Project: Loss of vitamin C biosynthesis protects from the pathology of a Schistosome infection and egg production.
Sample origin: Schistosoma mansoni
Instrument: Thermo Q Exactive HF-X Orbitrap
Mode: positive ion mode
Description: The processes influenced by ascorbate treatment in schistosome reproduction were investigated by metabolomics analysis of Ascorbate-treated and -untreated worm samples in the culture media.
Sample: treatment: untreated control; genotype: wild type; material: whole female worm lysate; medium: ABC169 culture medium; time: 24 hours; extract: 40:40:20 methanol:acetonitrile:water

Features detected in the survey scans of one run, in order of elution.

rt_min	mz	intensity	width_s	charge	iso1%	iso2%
4.34	195.087	1.9e5	13	-	-	-
4.34	866.462	1.6e5	15	-	-	-
4.36	90.091	2.9e5	54	-	-	-
4.36	728.407	2.7e5	15	2	95	-
4.36	111.055	2.4e5	25	-	-	-
4.36	185.092	1.4e5	25	-	-	-
4.38	214.090	2.0e5	25	-	-	-
4.38	542.258	1.9e5	24	-	-	-
4.38	97.039	1.6e5	10	-	-	-
4.38	402.178	1.6e5	9	-	-	-
4.40	119.083	1.5e6	31	-	-	-
4.40	144.065	2.0e5	13	-	-	-
4.40	300.325	1.9e5	33	-	-	-
4.42	115.086	6.9e5	13	-	-	-
4.42	77.809	1.4e5	17	-	-	-
4.43	95.060	7.0e5	26	-	-	-
4.43	144.927	3.2e5	15	-	-	-
4.43	70.065	3.1e5	22	-	-	-
4.43	199.107	3.0e5	26	-	-	-
4.43	300.470	2.1e5	40	-	-	-
4.43	208.169	1.5e5	14	-	-	-
4.45	118.038	4.3e5	29	-	-	-
4.45	77.821	1.3e5	13	-	-	-
4.47	120.093	6.9e5	29	-	-	-
4.49	117.734	2.3e5	14	-	-	-
4.51	140.065	2.6e5	14	-	-	-
4.51	313.142	2.6e5	24	-	-	-
4.51	110.060	2.1e5	9	-	-	-
4.51	277.061	1.4e5	8	-	-	-
4.53	208.990	2.5e5	6	-	-	-
4.53	187.126	2.0e5	27	-	-	-
4.55	124.039	4.0e5	57	-	-	-
4.55	419.314	2.3e5	25	-	-	-
4.55	258.144	1.6e5	11	-	-	-
4.57	199.180	1.9e5	8	-	-	-
4.57	172.152	1.4e5	17	-	-	-
4.59	118.109	1.9e6	9	-	-	-
4.59	118.097	1.0e6	8	-	-	-
4.59	189.123	5.8e5	9	-	-	-
4.59	160.901	2.2e5	42	-	-	-
4.59	77.821	1.7e5	10	-	-	-
4.59	156.005	1.4e5	8	-	-	-
4.61	215.138	2.9e5	10	-	-	-
4.61	175.001	2.7e5	22	-	-	-
4.61	464.143	1.6e5	8	-	-	-
4.62	132.987	6.4e5	14	-	-	-
4.62	111.055	1.7e5	6	-	-	-
4.64	117.749	7.4e5	25	-	-	-
4.64	159.027	3.8e5	19	-	-	-
4.64	429.087	2.2e5	21	-	-	-
4.64	77.867	1.6e5	7	-	-	-
4.64	248.058	1.6e5	7	-	-	-
4.66	111.091	3.4e5	23	-	-	-
4.66	113.107	2.0e5	19	-	-	-
4.66	806.567	2.0e5	15	-	-	-
4.66	109.076	1.9e5	9	-	-	-
4.66	72.081	1.6e5	16	-	-	-
4.68	104.107	7.1e5	6	-	-	-
4.68	118.440	2.4e5	24	-	-	-
4.68	199.107	1.8e5	13	-	-	-
4.68	446.120	1.8e5	19	-	-	-
4.70	219.133	1.2e6	9	-	-	-
4.70	148.961	2.3e5	17	-	-	-
4.70	355.069	1.7e5	29	-	-	-
4.70	228.232	1.6e5	11	-	-	-
4.72	128.070	4.1e5	51	-	-	-
4.72	120.065	3.8e5	48	-	-	-
4.72	128.953	3.3e5	38	-	-	-
4.74	445.118	6.4e5	38	-	-	-
4.74	462.145	5.6e5	57	-	-	-
4.74	371.100	5.5e5	32	-	-	-
4.74	210.133	3.0e5	22	-	-	-
4.74	269.160	2.9e5	8	-	-	-
4.74	111.055	2.5e5	9	-	-	-
4.74	402.178	2.0e5	9	-	-	-
4.76	287.207	4.8e5	18	-	-	-
4.76	77.811	1.9e5	14	-	-	-
4.78	170.128	8.6e5	29	-	-	-
4.78	208.990	4.4e5	9	-	-	-
4.78	119.152	4.0e5	23	-	-	-
4.78	83.061	3.7e5	9	-	-	-
4.78	78.956	2.6e5	26	-	-	-
4.78	241.101	1.9e5	10	-	-	-
4.78	223.063	1.7e5	30	-	-	-
4.80	119.086	3.7e5	39	-	-	-
4.80	97.039	1.9e5	11	-	-	-
4.81	117.749	6.6e5	10	-	-	-
4.81	118.425	6.5e5	10	-	-	-
4.81	241.154	5.2e5	24	-	-	-
4.81	140.071	4.8e5	9	-	-	-
4.83	225.398	6.2e5	34	-	-	-
4.83	260.160	4.7e5	9	-	-	-
4.83	463.146	2.9e5	16	-	-	-
4.83	100.075	2.2e5	10	-	-	-
4.83	81.045	2.2e5	29	-	-	-
4.85	162.076	2.6e5	7	-	-	-
4.87	104.992	6.8e5	18	-	-	-
4.87	167.048	2.7e5	14	-	-	-
4.89	189.123	9.8e5	6	-	-	-
4.89	210.049	3.5e5	11	-	-	-
